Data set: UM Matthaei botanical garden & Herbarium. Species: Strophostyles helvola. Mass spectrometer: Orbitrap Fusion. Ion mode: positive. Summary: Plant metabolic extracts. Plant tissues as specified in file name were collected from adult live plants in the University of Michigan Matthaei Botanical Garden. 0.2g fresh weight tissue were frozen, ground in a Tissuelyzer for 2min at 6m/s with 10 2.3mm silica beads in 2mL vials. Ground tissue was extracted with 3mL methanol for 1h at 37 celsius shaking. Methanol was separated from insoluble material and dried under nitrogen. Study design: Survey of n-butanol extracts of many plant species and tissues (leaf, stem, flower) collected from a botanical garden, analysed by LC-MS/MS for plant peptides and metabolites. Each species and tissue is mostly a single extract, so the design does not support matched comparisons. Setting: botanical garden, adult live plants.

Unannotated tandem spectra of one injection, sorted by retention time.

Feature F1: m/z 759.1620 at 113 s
261.0278  52
273.0012  4
279.0387  18
291.0387  17
321.0494  44
351.0596  11
381.0701  28
399.0808  29
417.0471  100
435.0584  13
441.0912  90
501.1136  8
732.8355  4

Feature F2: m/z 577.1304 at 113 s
261.0281  100
276.9995  16
277.0254  10
279.0376  30
291.0381  17
295.0340  11
321.0492  60
333.0486  11
336.1751  8
351.0596  17
379.0540  9
381.0710  19
398.9337  9
399.0800  10
457.0870  12
493.0875  31
541.1084  21
559.1174  16

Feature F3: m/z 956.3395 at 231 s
71.0499  7
85.0290  13
160.1324  23
322.1846  22
327.0496  12
338.9797  5
383.0751  33
388.8799  5
438.1544  30
450.1545  100
468.1650  67
486.1745  17
612.2087  14
630.2158  11
648.2256  18
810.2862  8
956.3356  24

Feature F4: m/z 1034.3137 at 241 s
85.0288  5
192.1017  8
238.1066  21
327.0491  11
339.0490  6
367.0665  14
381.0611  6
383.0746  4
400.1596  8
484.1380  32
502.1493  22
516.1294  41
528.1282  100
546.1388  62
690.1812  7
708.1945  8
747.5228  7

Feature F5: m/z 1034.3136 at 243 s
85.0289  10
147.0441  5
238.1076  23
327.0482  11
339.0486  5
367.0677  13
381.0617  5
383.0731  6
484.1399  23
502.1498  25
516.1290  49
528.1288  100
546.1394  74
577.2232  5
601.8384  5
690.1813  16
708.1946  9
941.7997  5

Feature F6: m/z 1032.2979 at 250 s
147.0441  100
246.9293  7
293.1014  59
327.0490  74
336.0866  8
336.1215  10
368.0748  12
380.0773  98
398.0854  41
416.0965  14
560.1404  12
723.7997  8

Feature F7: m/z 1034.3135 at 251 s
85.0290  7
238.1074  19
327.0496  14
367.0677  14
369.0593  4
381.0589  5
383.0762  4
400.1608  5
470.1234  4
484.1386  20
516.1287  56
528.1287  100
546.1390  78
564.1464  4
690.1818  6
708.1906  6
726.1981  6
888.2513  5

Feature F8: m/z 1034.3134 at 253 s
85.0288  7
238.1073  17
327.0503  15
367.0683  16
383.0756  4
400.1599  6
484.1376  19
502.1502  5
516.1283  47
528.1290  100
546.1390  85
564.1502  4
690.1803  5
708.1870  6
726.2008  5
888.2554  7

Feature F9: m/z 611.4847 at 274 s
303.0495  47
548.4163  21
566.4269  100

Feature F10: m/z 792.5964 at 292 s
59.9072  3
70.9307  4
89.9577  3
179.1425  5
209.1645  9
249.2336  4
322.2495  19
435.3341  9
452.3524  5
546.7512  4
548.4189  9
568.6222  5
661.5034  8
747.1717  6
774.5809  31
792.5952  100

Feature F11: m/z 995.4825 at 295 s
82.9053  5
91.9906  4
141.8426  4
186.9528  5
192.8471  5
317.0652  8
336.1453  7
336.1794  10
336.2127  7
361.0743  13
657.3962  19
736.3323  5
746.1439  10
995.4908  100

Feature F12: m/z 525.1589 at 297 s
217.1945  1
233.0782  31
235.2048  2
253.2149  4
315.0685  24
327.2530  2
336.1424  2
336.1762  1
525.1575  100

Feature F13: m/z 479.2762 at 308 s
82.8999  2
272.2009  3
317.0650  29
336.1770  3
336.2151  5
336.2503  3
357.2579  2
364.2461  3
387.2272  25
417.2766  12
435.2848  30
461.2637  43
462.2483  20
479.2750  100

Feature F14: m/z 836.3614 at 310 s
145.0283  8
177.0545  69
234.1121  27
247.1445  4
305.1861  34
322.2126  5
480.2488  100
498.2592  54
642.3005  7
660.3129  30
747.4721  6

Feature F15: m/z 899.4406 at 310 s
109.8909  4
316.8582  4
317.0646  7
336.1926  10
336.2267  8
366.1626  5
557.3253  6
575.3325  100
737.3857  32
899.4348  18

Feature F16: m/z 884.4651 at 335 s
183.2251  4
362.0014  5
560.3589  100
560.4470  5
722.4085  38
747.4938  6
884.4633  33

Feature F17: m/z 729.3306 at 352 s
283.0636  5
443.1444  6
553.3053  9
567.2812  11
729.3290  100

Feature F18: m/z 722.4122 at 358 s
336.2472  12
336.2815  9
368.7155  6
453.9904  6
542.3456  10
560.3582  100
670.5023  7
722.4090  55

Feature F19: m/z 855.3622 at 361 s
336.2288  9
336.2650  11
336.3030  5
420.0572  5
519.8083  5
520.0585  4
629.2386  24
746.3652  5
806.4568  4
855.3594  100

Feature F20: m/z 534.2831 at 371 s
263.9431  6
295.1039  5
309.2222  7
376.2633  11
386.2299  100
416.2583  24
528.2689  5
534.2817  35

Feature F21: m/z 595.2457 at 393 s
69.9038  6
95.0858  9
139.9420  6
147.1159  6
176.9924  10
187.9691  7
203.0522  15
228.0454  8
265.0087  35
283.0190  98
287.0561  15
313.2734  66
353.2628  9
357.0550  12
415.2223  100
433.2315  18
482.3185  8
549.4662  7

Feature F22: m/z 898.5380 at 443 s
184.1333  27
226.1435  5
244.1539  7
300.1812  9
313.2734  19
336.2018  4
538.4116  5
556.4200  7
574.4308  100
736.4847  31
898.5406  7

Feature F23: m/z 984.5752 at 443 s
294.1695  7
313.2746  7
330.1921  5
600.4471  11
642.4539  10
660.4676  100
822.5179  48
984.5688  31

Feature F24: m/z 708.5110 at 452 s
184.0732  14
185.0767  5
439.2026  10
495.2655  89
551.3278  100
607.3912  94
663.4521  62

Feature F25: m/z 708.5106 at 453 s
184.0731  18
439.2023  12
495.2660  91
551.3279  100
607.3902  89
663.4537  65

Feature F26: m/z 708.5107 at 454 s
184.0737  20
185.0769  5
439.2032  10
495.2659  93
551.3286  100
607.3909  92
663.4535  59

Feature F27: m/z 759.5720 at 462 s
184.0732  100
185.0768  13
678.9240  10
759.5730  16

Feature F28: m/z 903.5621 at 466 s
503.2447  18
521.2527  9
531.2381  6
537.2495  30
538.2574  35
547.2345  14
564.2326  5
565.2449  46
581.2777  12
591.2625  11
606.2458  9
607.2545  52
609.2634  5
624.2559  24
625.2653  100
825.5248  8
885.5504  26
903.5579  59

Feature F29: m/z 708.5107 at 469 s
184.0729  6
439.2030  14
495.2656  95
551.3282  100
607.3907  96
663.4531  58

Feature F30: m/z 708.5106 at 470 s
184.0734  6
439.2029  13
495.2656  86
551.3283  100
607.3906  93
663.4532  64
